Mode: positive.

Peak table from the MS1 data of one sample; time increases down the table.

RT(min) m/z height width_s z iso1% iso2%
15.30 115.965 7.0e1 34 - - -
15.30 165.990 5.6e1 30 - - -
15.30 101.507 5.3e1 48 - - -
15.30 616.442 5.3e1 14 - - -
15.30 101.009 4.9e1 45 - - -
15.30 703.510 4.8e1 10 - - -
15.30 471.460 4.5e1 6 - - -
15.30 575.401 4.3e1 3 - - -
15.31 112.517 1.2e2 45 - - -
15.31 554.154 1.2e2 8 - - -
15.31 284.905 1.1e2 36 - - -
15.31 572.491 1.0e2 5 - - -
15.31 568.173 9.0e1 8 - - -
15.31 581.408 8.6e1 8 - - -
15.31 436.368 7.2e1 25 - - -
15.31 762.458 7.0e1 5 - - -
15.31 592.249 6.0e1 8 - - -
15.31 373.091 5.8e1 3 - - -
15.31 475.380 5.6e1 5 - - -
15.31 485.474 5.5e1 10 - - -
15.31 474.385 5.2e1 9 - - -
15.31 619.567 4.9e1 4 - - -
15.31 603.533 4.7e1 5 - - -
15.31 500.397 4.2e1 5 - - -
15.31 594.572 1.1e2 10 - - -
15.31 600.525 8.9e1 5 - - -
15.31 372.091 8.3e1 8 - - -
15.31 571.461 8.3e1 11 - - -
15.31 335.268 7.8e1 22 - - -
15.31 632.590 7.3e1 4 - - -
15.31 265.245 5.1e1 4 - - -
15.31 308.285 4.9e1 3 - - -
15.32 481.439 8.9e1 7 - - -
15.32 648.605 7.4e1 7 - - -
15.32 784.434 5.9e1 8 - - -
15.32 559.115 5.2e1 6 - - -
15.32 651.615 4.3e1 7 - - -
15.33 606.569 1.2e2 24 - - -
15.33 593.552 7.6e1 8 - - -
15.33 514.419 7.1e1 7 - - -
